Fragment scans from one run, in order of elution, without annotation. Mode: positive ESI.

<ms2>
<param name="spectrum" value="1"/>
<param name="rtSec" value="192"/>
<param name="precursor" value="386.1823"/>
<mz_values>386.181 384.253 384.229 384.189 303.167 302.157 297.150 296.151 275.118 257.101 223.135 213.118 183.084 182.081 172.034 155.088 154.085 119.097</mz_values>
<intensity_values>41.6 7.9 6.8 8.8 5.0 17.1 12.1 21.8 4.7 4.4 4.5 4.4 9.9 71.8 4.5 9.4 100.0 4.7</intensity_values>
</ms2>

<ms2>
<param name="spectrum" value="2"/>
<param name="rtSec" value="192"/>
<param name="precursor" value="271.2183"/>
<mz_values>271.217 269.135 262.139 257.104 256.097 253.146 245.170 243.745 233.051 222.072 214.917 196.097 195.100 191.115 179.152 135.079 105.071 99.041</mz_values>
<intensity_values>100.0 11.9 7.8 8.0 7.2 7.8 7.5 9.1 9.7 7.8 7.5 8.5 9.6 8.1 7.1 7.2 16.0 8.3</intensity_values>
</ms2>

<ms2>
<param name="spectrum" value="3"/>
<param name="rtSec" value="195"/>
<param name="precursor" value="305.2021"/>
<mz_values>305.201 303.226 288.938 281.116 273.190 257.122 253.755 233.124 229.079 225.111 211.152 195.175 167.099 166.966 151.115 145.053 109.068 105.070</mz_values>
<intensity_values>100.0 9.9 9.7 10.6 22.0 15.1 12.1 10.4 11.1 16.3 9.5 9.5 9.5 12.8 10.4 10.1 10.2 15.1</intensity_values>
</ms2>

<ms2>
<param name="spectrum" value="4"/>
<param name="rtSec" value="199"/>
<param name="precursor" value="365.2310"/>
<mz_values>365.230 363.213 363.172 349.348 347.177 319.160 317.138 276.136 250.119 244.111 242.967 242.042 240.978 233.115 222.122 221.110 194.089 189.126</mz_values>
<intensity_values>100.0 29.3 10.7 2.8 2.7 3.0 3.4 4.3 2.9 2.7 2.6 2.4 2.4 3.2 3.5 5.4 2.7 2.9</intensity_values>
</ms2>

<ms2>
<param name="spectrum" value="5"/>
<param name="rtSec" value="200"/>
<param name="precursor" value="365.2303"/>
<mz_values>365.229 363.215 363.178 343.185 330.172 323.857 322.755 318.136 299.056 279.180 267.070 248.139 191.071 185.115 173.078 169.102 155.037 144.100</mz_values>
<intensity_values>100.0 19.7 10.5 2.0 2.3 2.2 2.1 2.4 2.2 2.2 2.5 4.2 2.2 2.3 2.8 2.3 2.2 3.0</intensity_values>
</ms2>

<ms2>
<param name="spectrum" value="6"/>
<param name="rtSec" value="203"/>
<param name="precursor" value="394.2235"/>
<mz_values>394.220 392.239 391.237 376.229 361.187 325.241 322.123 315.155 278.098 277.155 261.083 236.084 215.122 214.120 203.104 194.078 144.048 142.939</mz_values>
<intensity_values>52.3 16.0 10.0 12.2 10.3 8.3 11.5 8.9 42.0 8.6 12.3 9.8 8.3 100.0 10.7 9.6 15.1 11.3</intensity_values>
</ms2>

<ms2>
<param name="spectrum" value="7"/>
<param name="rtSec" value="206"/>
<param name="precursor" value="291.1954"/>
<mz_values>289.174 289.147 289.097 275.199 274.200 273.182 253.162 233.148 232.130 227.062 217.029 215.121 214.119 207.152 180.150 155.090 134.104 119.050</mz_values>
<intensity_values>20.7 14.0 20.5 26.8 12.6 36.8 11.8 18.3 13.8 11.4 11.6 13.2 100.0 11.2 11.0 11.0 11.0 11.0</intensity_values>
</ms2>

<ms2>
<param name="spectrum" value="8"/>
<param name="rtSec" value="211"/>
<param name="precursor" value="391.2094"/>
<mz_values>391.215 389.228 389.194 376.209 354.890 344.200 306.129 297.174 279.099 278.101 275.106 270.167 239.057 208.093 194.079 192.038 181.046 109.066</mz_values>
<intensity_values>6.3 6.8 4.3 8.7 3.6 3.5 5.4 3.8 10.0 100.0 4.0 3.9 3.7 4.0 5.9 5.7 7.6 4.3</intensity_values>
</ms2>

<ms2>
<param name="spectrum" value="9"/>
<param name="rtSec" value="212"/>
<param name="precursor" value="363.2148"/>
<mz_values>363.212 361.202 343.174 319.151 305.211 300.894 251.162 249.103 235.131 229.130 221.050 208.104 207.098 195.167 187.143 185.120 161.146 144.108</mz_values>
<intensity_values>100.0 17.6 7.9 13.4 8.5 9.0 8.1 8.4 9.0 7.9 10.8 9.6 16.4 7.8 9.3 8.1 7.9 7.4</intensity_values>
</ms2>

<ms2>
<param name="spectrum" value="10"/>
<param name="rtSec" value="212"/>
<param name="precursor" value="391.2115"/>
<mz_values>391.217 389.229 376.197 309.083 306.129 284.201 279.158 279.102 278.100 237.079 226.103 222.073 208.035 194.079 193.073 138.052 124.996 107.092</mz_values>
<intensity_values>14.4 10.1 3.5 3.7 13.2 4.1 3.7 5.9 100.0 3.9 3.8 6.5 3.4 7.7 3.5 5.1 3.5 4.2</intensity_values>
</ms2>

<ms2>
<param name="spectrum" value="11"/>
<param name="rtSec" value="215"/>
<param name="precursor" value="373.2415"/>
<mz_values>373.238 355.232 354.226 354.137 339.235 338.232 336.216 320.224 238.108 226.106 226.055 213.051 208.104 200.102 167.139 157.074 116.070 114.054</mz_values>
<intensity_values>26.2 18.2 58.5 12.2 23.6 100.0 17.3 19.0 55.1 39.9 11.8 10.8 11.8 11.4 14.8 11.4 42.6 39.0</intensity_values>
</ms2>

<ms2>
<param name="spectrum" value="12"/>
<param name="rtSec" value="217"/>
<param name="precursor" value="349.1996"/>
<mz_values>349.198 347.178 332.197 331.185 303.158 299.205 280.016 262.152 247.166 245.148 243.134 234.122 208.064 203.100 197.012 193.103 163.074 150.060</mz_values>
<intensity_values>100.0 18.8 10.6 17.0 8.5 4.6 5.0 16.9 5.7 8.9 8.2 5.5 4.8 4.5 4.7 4.3 5.5 5.3</intensity_values>
</ms2>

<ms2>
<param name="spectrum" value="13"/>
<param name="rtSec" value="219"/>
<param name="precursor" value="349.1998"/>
<mz_values>349.197 347.274 347.185 342.209 332.192 331.190 313.174 303.155 270.919 262.153 247.130 235.131 234.121 221.108 203.136 203.103 195.098 187.071</mz_values>
<intensity_values>100.0 7.6 18.8 7.0 10.4 10.7 7.3 14.9 7.1 18.1 7.3 8.8 5.9 6.9 8.3 6.4 9.2 12.0</intensity_values>
</ms2>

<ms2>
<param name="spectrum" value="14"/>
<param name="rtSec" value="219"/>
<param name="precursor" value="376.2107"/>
<mz_values>376.210 374.222 361.231 361.193 360.261 357.072 349.195 340.234 338.116 316.900 301.094 297.149 279.154 231.089 216.039 187.162 177.128 109.097</mz_values>
<intensity_values>100.0 19.8 13.3 18.8 13.8 11.7 12.4 19.8 11.4 10.9 12.6 11.2 12.6 11.2 12.4 13.8 14.3 14.3</intensity_values>
</ms2>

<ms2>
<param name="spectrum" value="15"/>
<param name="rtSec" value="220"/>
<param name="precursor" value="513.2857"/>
<mz_values>513.282 473.022 459.250 448.248 440.738 434.815 432.734 413.733 392.720 388.172 368.165 356.194 343.148 334.679 330.684 329.205 263.123 185.155</mz_values>
<intensity_values>100.0 3.0 3.1 3.5 7.0 3.3 3.1 3.2 3.1 3.8 2.9 3.1 4.0 4.6 2.9 3.0 3.0 3.1</intensity_values>
</ms2>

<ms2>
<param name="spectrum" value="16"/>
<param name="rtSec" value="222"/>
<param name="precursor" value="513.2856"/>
<mz_values>513.283 451.242 450.747 447.736 441.047 438.728 434.741 405.179 398.719 390.703 362.194 356.197 335.680 335.189 324.159 299.216 299.193 100.110</mz_values>
<intensity_values>100.0 2.9 5.5 4.3 2.5 2.5 3.4 5.2 2.1 2.4 2.2 2.8 3.7 3.3 3.2 2.6 3.3 6.1</intensity_values>
</ms2>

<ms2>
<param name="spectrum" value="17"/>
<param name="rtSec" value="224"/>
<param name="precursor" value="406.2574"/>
<mz_values>406.254 404.241 404.198 388.249 379.056 331.068 329.176 322.805 306.130 297.153 288.171 276.947 243.133 211.155 202.206 166.083 138.063 101.060</mz_values>
<intensity_values>100.0 6.2 7.3 6.4 6.7 8.7 8.0 5.8 6.8 7.4 7.6 6.7 6.4 6.8 6.8 7.0 6.1 8.0</intensity_values>
</ms2>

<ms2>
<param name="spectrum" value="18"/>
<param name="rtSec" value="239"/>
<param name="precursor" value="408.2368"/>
<mz_values>408.236 406.256 365.170 333.203 306.132 293.120 292.116 267.067 251.036 239.075 222.081 218.080 208.091 207.085 194.051 155.104 152.065 151.036</mz_values>
<intensity_values>78.7 24.4 9.4 45.0 19.3 27.5 100.0 17.2 9.4 8.9 11.4 9.6 11.8 13.5 9.2 9.9 15.4 10.6</intensity_values>
</ms2>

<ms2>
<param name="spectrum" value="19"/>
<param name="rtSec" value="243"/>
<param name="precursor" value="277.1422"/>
<mz_values>277.142 275.247 275.205 275.161 269.117 257.200 247.022 245.027 236.944 235.947 234.954 215.034 161.060 157.099 133.067 121.065 112.054 105.069</mz_values>
<intensity_values>100.0 7.0 13.2 10.8 7.0 8.0 7.1 7.4 7.1 11.1 8.1 7.0 7.0 7.1 8.1 7.0 7.1 12.4</intensity_values>
</ms2>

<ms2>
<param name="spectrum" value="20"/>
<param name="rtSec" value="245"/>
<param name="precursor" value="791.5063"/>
<mz_values>725.310 619.736 467.787 456.219 439.223 437.191 410.240 409.243 408.236 407.262 406.258 293.118 292.115 221.038 207.088 152.066 121.052 107.967</mz_values>
<intensity_values>4.7 7.4 4.6 4.6 5.1 14.2 6.8 7.4 49.0 18.0 100.0 13.2 63.3 4.7 8.5 8.3 9.4 4.6</intensity_values>
</ms2>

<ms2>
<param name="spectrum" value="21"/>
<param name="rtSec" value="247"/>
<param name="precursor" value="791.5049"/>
<mz_values>771.322 666.630 445.686 437.194 427.209 410.238 409.243 408.237 407.260 406.256 293.121 292.116 263.101 166.082</mz_values>
<intensity_values>3.0 3.2 3.7 11.2 3.3 5.1 6.2 45.9 25.5 100.0 17.4 35.4 3.0 7.7</intensity_values>
</ms2>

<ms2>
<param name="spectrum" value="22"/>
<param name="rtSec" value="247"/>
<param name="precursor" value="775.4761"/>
<mz_values>773.379 437.189 421.130 409.243 408.322 408.236 407.266 406.257 394.248 392.237 391.224 390.224 389.233 359.151 292.116 258.130 222.123 206.121</mz_values>
<intensity_values>6.3 12.0 6.0 11.6 5.5 13.3 13.3 31.4 6.6 13.7 13.8 100.0 5.7 5.8 11.0 5.9 6.2 5.4</intensity_values>
</ms2>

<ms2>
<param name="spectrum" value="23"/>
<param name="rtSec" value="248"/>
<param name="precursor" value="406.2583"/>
<mz_values>406.257 390.228 293.118 292.116 262.105 222.109 208.093 207.083 166.083 152.068 121.051</mz_values>
<intensity_values>100.0 4.7 5.9 45.3 2.9 2.2 4.2 3.4 2.5 4.9 2.4</intensity_values>
</ms2>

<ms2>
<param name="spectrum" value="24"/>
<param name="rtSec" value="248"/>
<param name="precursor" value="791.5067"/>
<mz_values>732.903 664.873 662.935 639.516 599.572 512.283 438.197 437.192 423.305 409.241 408.233 407.258 406.255 379.217 356.234 293.117 292.116 222.110</mz_values>
<intensity_values>6.6 6.2 6.1 7.1 8.4 6.6 16.6 13.2 7.5 9.3 38.8 47.1 100.0 6.1 6.4 7.8 53.9 8.3</intensity_values>
</ms2>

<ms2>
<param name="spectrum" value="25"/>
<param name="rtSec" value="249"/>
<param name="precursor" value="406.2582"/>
<mz_values>406.257 404.241 403.248 391.144 390.229 387.046 381.214 319.097 293.121 292.182 292.116 290.049 230.020 222.111 208.095 207.087 166.083 152.066</mz_values>
<intensity_values>100.0 1.6 1.3 1.1 3.0 1.2 1.2 1.2 4.1 1.2 24.4 1.2 1.1 1.4 2.3 2.5 2.1 3.3</intensity_values>
</ms2>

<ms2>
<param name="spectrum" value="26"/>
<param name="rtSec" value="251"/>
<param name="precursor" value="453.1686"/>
<mz_values>453.167 403.242 390.959 388.904 373.901 366.845 362.217 359.276 346.112 314.015 298.922 288.107 256.122 229.121 201.095 182.078 166.082 127.041</mz_values>
<intensity_values>100.0 6.5 6.6 6.1 8.7 6.9 6.4 6.4 6.6 5.9 6.9 6.8 7.5 8.5 6.8 7.2 6.4 6.1</intensity_values>
</ms2>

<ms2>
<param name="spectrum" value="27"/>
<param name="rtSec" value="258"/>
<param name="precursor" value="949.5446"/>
<mz_values>949.533 935.941 895.089 827.742 808.116 798.245 754.685 740.384 675.725 634.392 606.237 560.736 427.118 406.249 404.230 292.124 275.121 136.061</mz_values>
<intensity_values>100.0 34.0 33.3 30.7 27.4 27.4 32.0 30.7 28.1 28.1 27.4 29.4 26.8 28.1 43.1 32.0 29.4 34.0</intensity_values>
</ms2>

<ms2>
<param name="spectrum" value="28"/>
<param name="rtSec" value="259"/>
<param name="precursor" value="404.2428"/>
<mz_values>404.239 391.156 359.189 357.200 355.183 348.199 342.907 322.251 292.116 287.118 243.031 222.111 215.101 208.096 202.101 179.037 166.084 121.054</mz_values>
<intensity_values>100.0 8.2 7.1 7.3 8.4 9.6 7.3 7.1 47.2 7.3 7.1 7.8 7.4 7.0 7.0 8.6 8.0 6.9</intensity_values>
</ms2>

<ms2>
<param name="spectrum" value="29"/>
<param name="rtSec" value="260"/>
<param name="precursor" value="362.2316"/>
<mz_values>362.232 360.244 345.224 344.219 291.213 290.210 289.914 287.155 274.119 268.940 266.182 261.151 194.164 193.159 164.033 144.103 138.053 103.053</mz_values>
<intensity_values>100.0 4.5 15.4 89.9 4.8 9.7 3.3 4.3 3.7 3.4 4.5 3.5 10.2 27.8 4.9 8.1 6.4 3.6</intensity_values>
</ms2>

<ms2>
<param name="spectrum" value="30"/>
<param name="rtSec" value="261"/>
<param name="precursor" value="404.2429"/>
<mz_values>404.240 398.051 397.242 367.154 325.162 292.115 275.141 249.109 246.116 237.131 232.881 221.103 207.087 191.105 166.090 152.071 150.057 121.051</mz_values>
<intensity_values>100.0 7.3 5.4 5.3 5.2 32.3 5.5 5.8 6.1 6.5 5.2 5.4 5.2 5.4 5.7 5.9 5.7 5.8</intensity_values>
</ms2>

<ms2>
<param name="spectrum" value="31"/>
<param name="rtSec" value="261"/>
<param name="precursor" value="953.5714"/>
<mz_values>953.565 951.545 950.541 950.447 949.534 898.338 885.185 867.524 823.745 671.542 571.073 565.313 546.319 438.317 421.244 406.256 359.215 292.121</mz_values>
<intensity_values>100.0 12.5 16.0 12.3 13.5 9.8 10.2 11.0 10.2 12.9 9.2 13.5 10.2 11.0 9.6 13.1 9.4 9.4</intensity_values>
</ms2>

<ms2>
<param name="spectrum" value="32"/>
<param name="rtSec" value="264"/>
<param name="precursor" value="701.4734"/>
<mz_values>699.421 698.402 600.224 588.096 421.248 403.282 386.384 364.231 363.995 363.234 362.230 360.253 344.220 293.118 284.134 281.139 275.144 136.033</mz_values>
<intensity_values>6.6 14.4 6.4 5.6 5.1 7.2 5.3 7.4 5.0 14.9 100.0 6.8 38.6 5.6 5.0 5.0 6.5 9.2</intensity_values>
</ms2>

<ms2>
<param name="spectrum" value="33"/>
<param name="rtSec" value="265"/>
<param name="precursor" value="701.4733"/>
<mz_values>701.473 699.413 698.404 363.231 362.230 345.223 344.218</mz_values>
<intensity_values>5.3 3.6 7.1 24.1 100.0 4.5 25.6</intensity_values>
</ms2>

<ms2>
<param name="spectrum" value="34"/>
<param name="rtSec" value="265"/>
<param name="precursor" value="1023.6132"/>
<mz_values>1023.602 1021.117 1019.604 966.558 935.818 933.774 798.812 732.503 718.426 700.439 648.237 643.301 534.681 532.272 492.891 322.234 318.020 171.113</mz_values>
<intensity_values>100.0 8.6 7.9 8.6 8.0 8.0 8.4 9.7 8.8 8.0 7.3 7.7 11.0 9.3 9.5 8.6 8.8 8.4</intensity_values>
</ms2>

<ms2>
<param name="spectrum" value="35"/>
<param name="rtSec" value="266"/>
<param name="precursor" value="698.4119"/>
<mz_values>698.405 403.261 363.230 362.230 345.222 344.218 322.243 247.167 162.939 114.054</mz_values>
<intensity_values>11.8 3.6 16.5 100.0 8.9 45.2 4.7 3.0 3.1 3.2</intensity_values>
</ms2>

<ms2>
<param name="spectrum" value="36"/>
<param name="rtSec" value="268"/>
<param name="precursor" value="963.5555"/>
<mz_values>963.550 882.557 874.881 852.409 770.940 746.446 709.471 706.003 630.148 628.266 570.359 525.571 384.208 362.229 345.216 342.010 271.050 168.112</mz_values>
<intensity_values>100.0 8.6 9.7 7.9 8.6 8.0 9.9 8.4 7.7 8.8 8.6 7.9 8.4 9.3 8.6 9.3 8.0 9.0</intensity_values>
</ms2>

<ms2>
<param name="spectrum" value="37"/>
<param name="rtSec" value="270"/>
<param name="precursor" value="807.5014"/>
<mz_values>550.635 424.252 423.255 422.250 409.239 408.235 407.259 406.253 405.239 404.238 307.133 306.130 305.120 292.117 254.096 237.092 236.089 166.085</mz_values>
<intensity_values>5.4 6.4 26.9 100.0 8.6 23.2 8.3 30.5 12.2 45.4 15.2 79.1 6.7 7.9 5.4 14.2 23.7 7.4</intensity_values>
</ms2>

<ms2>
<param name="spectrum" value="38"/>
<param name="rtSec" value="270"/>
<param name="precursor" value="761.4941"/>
<mz_values>480.012 424.250 423.254 422.251 408.234 406.260 405.245 404.240 376.212 362.230 344.216 307.138 306.131 236.088 222.110 166.082 164.064 152.069</mz_values>
<intensity_values>4.4 4.8 26.2 95.1 5.0 4.8 4.9 11.3 6.2 6.3 6.9 15.5 100.0 4.8 5.3 5.3 4.7 4.7</intensity_values>
</ms2>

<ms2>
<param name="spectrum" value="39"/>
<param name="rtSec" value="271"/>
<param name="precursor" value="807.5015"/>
<mz_values>424.257 423.253 422.251 420.238 409.239 408.234 407.259 406.258 405.243 404.240 307.135 306.131 237.101 236.084 222.110 214.110 205.097 152.068</mz_values>
<intensity_values>8.3 33.4 100.0 5.6 7.2 38.8 9.6 18.6 34.0 71.7 19.2 85.5 5.0 19.8 6.1 12.2 6.3 10.9</intensity_values>
</ms2>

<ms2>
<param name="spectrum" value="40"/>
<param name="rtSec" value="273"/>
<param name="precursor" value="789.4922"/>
<mz_values>452.263 423.251 423.219 422.251 408.242 407.267 406.252 405.244 404.239 392.230 391.227 390.223 389.235 356.234 306.130 236.082 222.109 166.087</mz_values>
<intensity_values>9.0 10.1 6.9 16.7 14.7 13.1 23.0 30.8 100.0 9.5 22.3 59.0 7.1 6.9 27.9 9.6 13.9 10.4</intensity_values>
</ms2>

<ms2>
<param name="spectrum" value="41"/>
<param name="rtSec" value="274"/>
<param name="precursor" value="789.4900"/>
<mz_values>693.394 452.267 422.253 408.231 407.253 406.254 405.246 404.239 392.236 391.229 390.226 388.245 322.873 306.131 250.106 222.110 208.094 166.083</mz_values>
<intensity_values>6.0 6.2 25.4 8.8 5.3 13.8 39.6 100.0 11.6 28.6 66.3 8.0 6.0 26.8 5.6 9.1 5.4 6.1</intensity_values>
</ms2>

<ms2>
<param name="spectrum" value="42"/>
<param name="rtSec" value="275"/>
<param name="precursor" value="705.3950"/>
<mz_values>570.806 507.255 506.771 506.296 478.780 423.254 422.250 422.078 406.249 400.270 323.102 307.132 306.273 306.131 222.107 176.070 170.043 164.070</mz_values>
<intensity_values>5.7 6.6 6.4 5.8 5.7 21.4 63.1 8.1 8.6 8.1 7.1 26.9 6.6 100.0 7.9 6.2 6.3 6.6</intensity_values>
</ms2>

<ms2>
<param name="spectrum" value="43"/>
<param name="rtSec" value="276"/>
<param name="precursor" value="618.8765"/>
<mz_values>618.873 420.244 419.743 419.241 400.268 352.185 322.099 310.159 310.097 306.132 303.122 297.126 275.110 261.111 255.108 219.101 182.118 144.101</mz_values>
<intensity_values>46.0 16.5 54.4 100.0 30.3 12.5 20.5 9.8 9.8 12.7 37.2 10.8 17.5 22.2 11.7 20.1 14.6 16.5</intensity_values>
</ms2>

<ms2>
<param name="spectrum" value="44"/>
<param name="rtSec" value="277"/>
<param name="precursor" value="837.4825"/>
<mz_values>441.225 440.223 439.232 438.225 437.192 436.231 422.251 364.171 363.157 362.158 324.109 322.107 310.093 307.137 306.132 253.089 236.090 222.109</mz_values>
<intensity_values>10.1 14.3 25.8 100.0 18.3 45.2 29.3 13.0 34.2 23.8 10.3 28.9 11.4 11.8 29.8 13.9 16.6 21.2</intensity_values>
</ms2>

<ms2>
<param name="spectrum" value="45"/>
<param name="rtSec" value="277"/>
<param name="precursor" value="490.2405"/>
<mz_values>455.292 424.252 423.304 423.254 422.251 412.818 404.250 374.182 329.111 307.138 306.131 276.120 226.049 222.109 213.063 208.078 166.084 138.068</mz_values>
<intensity_values>4.4 8.3 8.3 33.4 100.0 4.9 5.1 5.0 5.1 9.1 70.9 7.8 4.7 21.1 5.1 4.7 5.9 5.9</intensity_values>
</ms2>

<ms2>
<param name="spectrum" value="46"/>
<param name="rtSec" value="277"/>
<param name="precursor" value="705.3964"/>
<mz_values>702.480 506.273 505.808 495.268 491.281 456.235 423.253 422.252 315.937 310.148 307.136 306.132 306.064 276.116 244.056 232.056 222.110 184.101</mz_values>
<intensity_values>8.3 15.2 9.6 10.0 8.3 8.0 30.2 75.3 8.3 8.3 35.2 100.0 8.7 11.7 8.3 10.0 9.0 8.5</intensity_values>
</ms2>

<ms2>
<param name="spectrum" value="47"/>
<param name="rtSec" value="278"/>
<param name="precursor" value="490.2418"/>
<mz_values>424.255 423.254 422.252 405.247 404.238 307.132 306.132 260.124 253.090 222.110 209.067 204.101 202.158 192.049 176.074 176.030 166.084 128.987</mz_values>
<intensity_values>8.6 34.2 100.0 4.1 5.3 15.3 61.4 6.1 4.2 6.7 5.7 5.7 4.7 4.8 4.5 4.4 23.5 4.4</intensity_values>
</ms2>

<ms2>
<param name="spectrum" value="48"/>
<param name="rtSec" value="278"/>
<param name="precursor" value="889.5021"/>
<mz_values>844.506 843.487 493.283 492.298 491.242 490.757 490.237 445.242 444.232 423.252 422.250 307.134 306.131 222.111 221.102 202.129 201.122 198.054</mz_values>
<intensity_values>19.2 25.2 9.7 13.7 9.2 9.0 77.0 9.6 24.2 23.5 100.0 15.2 70.5 26.9 8.8 10.4 9.9 9.3</intensity_values>
</ms2>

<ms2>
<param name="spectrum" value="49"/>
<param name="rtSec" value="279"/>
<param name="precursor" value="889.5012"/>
<mz_values>844.481 843.487 490.296 490.238 445.236 444.230 434.073 424.254 423.251 422.251 404.243 307.138 306.129 276.149 223.106 222.112 221.111 201.124</mz_values>
<intensity_values>21.0 21.2 14.2 41.6 13.0 16.5 12.8 16.5 30.9 100.0 16.3 27.4 79.4 12.1 15.6 28.8 16.7 20.6</intensity_values>
</ms2>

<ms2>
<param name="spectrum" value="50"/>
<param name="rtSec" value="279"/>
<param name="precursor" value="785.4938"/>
<mz_values>783.476 529.948 423.251 422.252 406.251 405.243 404.240 391.227 390.226 308.146 306.128 222.112 210.254 201.089 167.087 160.035 152.063 151.085</mz_values>
<intensity_values>7.2 5.8 9.4 17.1 15.0 28.8 100.0 7.0 10.9 6.7 31.5 5.2 5.2 5.3 5.3 6.3 5.5 6.1</intensity_values>
</ms2>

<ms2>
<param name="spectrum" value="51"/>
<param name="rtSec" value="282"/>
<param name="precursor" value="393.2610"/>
<mz_values>393.258 391.210 390.222 353.190 352.397 349.716 313.218 302.093 290.157 281.136 274.894 250.152 247.100 241.101 235.134 217.096 152.068 107.053</mz_values>
<intensity_values>100.0 7.8 8.5 7.8 7.3 7.8 7.3 7.2 7.7 7.8 7.3 9.8 8.7 7.3 7.3 7.2 7.0 7.5</intensity_values>
</ms2>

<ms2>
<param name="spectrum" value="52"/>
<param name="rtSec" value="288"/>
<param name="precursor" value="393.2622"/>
<mz_values>393.261 391.214 389.874 375.214 327.132 323.130 310.095 293.138 292.154 265.077 233.157 220.166 211.086 190.875 164.031 144.095 119.043 48.976</mz_values>
<intensity_values>100.0 10.2 6.4 6.0 5.8 5.4 5.2 5.5 5.2 7.9 4.9 6.0 5.2 5.8 5.0 5.8 4.8 6.2</intensity_values>
</ms2>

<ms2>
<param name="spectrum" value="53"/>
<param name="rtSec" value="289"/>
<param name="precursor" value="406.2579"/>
<mz_values>406.256 404.240 375.067 367.717 358.389 292.137 290.900 266.153 265.180 246.156 236.082 222.111 221.127 214.110 166.086 142.081 134.053 122.105</mz_values>
<intensity_values>100.0 15.4 3.8 3.8 4.2 3.8 3.8 3.8 3.4 3.9 13.8 6.4 3.4 3.6 6.3 3.6 3.8 3.9</intensity_values>
</ms2>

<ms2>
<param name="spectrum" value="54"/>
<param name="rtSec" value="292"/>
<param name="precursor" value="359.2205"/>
<mz_values>359.219 344.222 340.111 328.876 327.892 277.175 274.267 274.162 263.133 234.113 223.144 222.108 206.980 180.984 165.068 135.081 105.075 46.011</mz_values>
<intensity_values>37.2 100.0 22.2 21.7 30.9 21.7 21.3 22.7 19.8 25.6 20.3 64.7 20.8 22.2 24.2 25.6 21.3 22.2</intensity_values>
</ms2>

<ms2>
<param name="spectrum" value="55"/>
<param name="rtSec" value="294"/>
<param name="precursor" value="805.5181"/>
<mz_values>684.304 620.830 423.251 422.248 407.256 406.258 405.261 404.298 404.242 388.242 356.651 328.004 307.137 306.128 268.118 222.113 221.103 216.057</mz_values>
<intensity_values>10.1 10.1 35.5 100.0 24.4 67.6 16.4 10.1 28.1 13.8 9.9 9.9 17.5 56.2 9.9 16.0 13.6 10.1</intensity_values>
</ms2>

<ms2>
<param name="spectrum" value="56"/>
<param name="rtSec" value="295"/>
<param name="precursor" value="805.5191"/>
<mz_values>805.512 714.474 608.401 451.296 423.252 422.251 420.226 407.260 406.255 405.242 404.237 392.168 388.242 307.138 306.131 253.105 221.107 166.084</mz_values>
<intensity_values>6.3 6.8 6.0 6.3 12.4 49.5 10.4 23.2 100.0 11.4 20.0 5.6 9.6 8.9 40.5 6.3 5.7 14.6</intensity_values>
</ms2>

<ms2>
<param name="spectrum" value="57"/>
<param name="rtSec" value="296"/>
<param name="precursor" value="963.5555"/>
<mz_values>963.551 959.959 940.331 859.829 764.114 763.267 702.697 649.125 575.820 560.294 437.239 422.287 422.254 306.151 288.922 260.010 233.127 223.112</mz_values>
<intensity_values>100.0 2.8 2.0 2.1 2.1 1.9 2.1 2.1 2.2 1.9 1.8 2.0 3.4 2.0 1.8 2.0 2.1 1.9</intensity_values>
</ms2>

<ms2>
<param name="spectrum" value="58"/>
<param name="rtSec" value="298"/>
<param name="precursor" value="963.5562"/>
<mz_values>963.552 959.979 945.534 935.561 871.664 871.023 866.864 750.786 748.367 581.987 566.286 464.207 462.810 422.246 407.273 353.168 306.129 168.115</mz_values>
<intensity_values>100.0 2.6 2.6 2.5 2.6 2.6 2.6 3.4 2.6 2.4 3.7 4.3 2.6 3.2 2.9 2.9 3.6 2.4</intensity_values>
</ms2>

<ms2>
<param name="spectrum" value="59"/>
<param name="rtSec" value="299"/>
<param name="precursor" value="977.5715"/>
<mz_values>977.565 955.551 938.570 937.565 894.522 830.975 827.553 825.127 816.443 738.814 601.288 583.363 570.915 512.228 422.249 306.128 222.106 171.113</mz_values>
<intensity_values>100.0 3.7 5.2 9.9 2.6 2.9 2.6 2.5 2.9 2.7 3.1 4.9 2.5 2.9 2.8 4.6 4.0 3.0</intensity_values>
</ms2>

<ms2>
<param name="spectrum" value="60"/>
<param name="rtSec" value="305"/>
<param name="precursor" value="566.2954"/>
<mz_values>566.292 564.316 531.310 530.315 500.768 482.939 453.192 452.189 451.176 450.174 428.501 402.994 379.155 378.151 376.206 366.153 267.089 251.039</mz_values>
<intensity_values>100.0 17.4 4.2 7.2 4.9 4.4 5.1 4.7 11.8 45.4 5.1 4.2 12.4 22.6 4.2 4.4 11.8 4.4</intensity_values>
</ms2>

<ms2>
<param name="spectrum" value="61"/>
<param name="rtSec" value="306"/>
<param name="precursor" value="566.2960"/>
<mz_values>566.292 564.313 531.314 530.293 492.292 490.271 476.270 451.178 450.171 427.144 379.159 378.218 378.151 366.150 309.150 308.145 294.131 267.081</mz_values>
<intensity_values>100.0 53.8 7.6 5.7 14.9 6.9 8.4 14.2 64.8 5.7 6.1 7.7 26.2 11.6 6.5 9.3 12.6 5.7</intensity_values>
</ms2>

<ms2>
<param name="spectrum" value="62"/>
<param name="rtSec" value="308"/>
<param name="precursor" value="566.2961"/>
<mz_values>566.293 564.313 492.293 451.178 450.172 379.154 378.224 378.154 366.152 360.214 324.146 310.124 308.107 294.130 281.101 278.103 267.087 194.079</mz_values>
<intensity_values>89.7 100.0 19.7 18.3 53.1 10.0 12.8 21.5 15.4 8.5 9.0 9.3 9.1 13.6 10.2 10.3 10.3 8.8</intensity_values>
</ms2>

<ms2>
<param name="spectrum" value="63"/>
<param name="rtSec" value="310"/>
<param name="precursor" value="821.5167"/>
<mz_values>423.252 422.252 420.239 404.240 306.131 283.100 268.115 252.122 251.109 250.104 234.116 228.122 222.108 193.069 182.081 166.083 164.069 151.060</mz_values>
<intensity_values>27.0 100.0 6.6 13.9 24.6 4.7 14.5 7.0 11.8 60.3 6.1 13.3 7.7 6.1 6.2 17.8 8.8 5.9</intensity_values>
</ms2>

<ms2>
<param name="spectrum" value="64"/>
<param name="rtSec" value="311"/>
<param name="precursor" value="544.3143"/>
<mz_values>544.312 527.304 526.300 525.324 524.322 511.304 510.308 508.293 506.307 492.292 410.180 398.178 302.158 292.228 288.144 286.128 116.070 114.053</mz_values>
<intensity_values>17.6 23.8 41.0 41.8 100.0 21.1 33.5 13.2 23.5 10.8 15.8 12.8 15.6 14.9 17.2 28.8 11.2 9.5</intensity_values>
</ms2>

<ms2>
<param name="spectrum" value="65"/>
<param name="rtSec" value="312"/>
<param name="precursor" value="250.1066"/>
<mz_values>250.105 232.106 229.119 224.115 220.114 216.048 211.060 206.096 199.107 190.043 189.106 179.077 178.995 167.002 165.063 154.085 141.021 133.104</mz_values>
<intensity_values>100.0 3.9 7.5 6.9 3.8 3.7 6.1 3.7 3.9 4.1 4.4 3.9 4.9 3.8 3.9 3.8 3.9 3.9</intensity_values>
</ms2>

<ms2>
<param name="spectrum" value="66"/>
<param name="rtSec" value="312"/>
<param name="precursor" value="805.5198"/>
<mz_values>786.358 422.250 408.242 407.258 406.255 405.311 405.244 404.241 388.246 284.081 279.154 252.113 251.115 250.105 222.110 176.088 166.084 164.066</mz_values>
<intensity_values>4.1 19.8 9.1 7.3 52.6 4.1 28.9 100.0 6.6 4.9 4.1 4.1 6.0 18.6 9.8 4.1 19.6 5.3</intensity_values>
</ms2>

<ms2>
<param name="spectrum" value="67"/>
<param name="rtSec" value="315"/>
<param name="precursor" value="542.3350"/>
<mz_values>526.325 525.324 524.322 510.305 507.314 506.311 398.179 326.159 320.222 302.162 300.147 292.227 212.092 205.156 167.145 135.081 116.067 114.055</mz_values>
<intensity_values>6.5 31.1 100.0 3.2 8.8 14.2 8.0 3.4 4.8 7.9 4.7 4.5 3.9 3.6 5.2 3.2 4.3 3.3</intensity_values>
</ms2>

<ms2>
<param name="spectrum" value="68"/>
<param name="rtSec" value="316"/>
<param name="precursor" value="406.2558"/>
<mz_values>406.254 404.241 369.269 282.158 251.110 250.107 222.114 205.116 166.085 164.072</mz_values>
<intensity_values>28.8 100.0 4.9 3.0 6.0 12.0 3.7 3.6 12.5 4.0</intensity_values>
</ms2>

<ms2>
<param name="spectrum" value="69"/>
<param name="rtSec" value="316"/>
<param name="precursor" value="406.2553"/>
<mz_values>406.255 404.239 166.084</mz_values>
<intensity_values>24.3 100.0 6.8</intensity_values>
</ms2>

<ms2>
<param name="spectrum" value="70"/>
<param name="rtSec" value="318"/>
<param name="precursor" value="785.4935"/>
<mz_values>682.769 520.001 506.282 420.088 406.252 405.291 405.242 404.240 404.037 402.220 369.097 361.183 259.141 251.108 222.170 222.112 216.932 166.081</mz_values>
<intensity_values>4.1 3.7 3.9 3.7 10.9 4.1 24.8 100.0 3.7 12.4 4.3 4.1 3.6 3.5 3.8 6.8 4.3 9.4</intensity_values>
</ms2>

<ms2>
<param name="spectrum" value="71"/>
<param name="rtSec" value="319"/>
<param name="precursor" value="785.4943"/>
<mz_values>710.394 706.437 683.878 629.035 571.115 570.968 520.769 407.104 406.250 405.319 405.240 404.239 306.133 298.919 167.089 166.083 140.079 127.045</mz_values>
<intensity_values>6.4 5.3 5.2 5.0 6.9 5.0 5.1 6.2 11.5 6.2 24.9 100.0 8.2 5.0 5.3 9.2 6.3 7.8</intensity_values>
</ms2>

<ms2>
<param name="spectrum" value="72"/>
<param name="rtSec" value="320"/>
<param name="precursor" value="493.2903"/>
<mz_values>491.782 491.264 490.779 490.285 485.312 430.238 430.085 391.235 375.195 341.182 341.142 310.670 305.667 267.177 256.043 252.128 244.137 243.077</mz_values>
<intensity_values>37.1 32.9 100.0 52.5 27.7 28.6 28.2 30.0 28.2 27.7 41.3 27.7 34.7 30.5 28.2 26.3 27.7 25.8</intensity_values>
</ms2>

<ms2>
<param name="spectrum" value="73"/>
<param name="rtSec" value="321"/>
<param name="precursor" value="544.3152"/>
<mz_values>544.316 526.307 525.325 524.323 511.307 510.307 507.318 506.309 498.481 410.186 399.178 398.181 321.227 302.159 226.105 205.163 178.092 114.055</mz_values>
<intensity_values>9.2 12.8 36.7 100.0 8.5 10.3 12.4 28.0 6.8 7.1 7.1 19.8 7.9 13.8 10.7 9.3 9.0 8.6</intensity_values>
</ms2>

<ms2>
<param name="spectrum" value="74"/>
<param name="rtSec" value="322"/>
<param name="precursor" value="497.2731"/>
<mz_values>497.270 495.282 490.281 488.767 483.273 404.277 388.688 387.171 374.197 355.183 345.268 341.175 335.676 330.887 321.162 318.674 273.115 250.103</mz_values>
<intensity_values>100.0 8.6 8.2 8.9 8.5 7.4 8.4 8.7 8.0 11.0 8.4 7.8 7.6 8.2 7.7 8.9 8.9 14.2</intensity_values>
</ms2>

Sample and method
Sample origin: Cyanobacteria
MS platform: maXis
Preparation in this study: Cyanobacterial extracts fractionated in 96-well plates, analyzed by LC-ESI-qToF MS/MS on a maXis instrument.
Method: LC-ESI-qToF MS/MS, maXis
Dataset: Cyanobacteria
MassIVE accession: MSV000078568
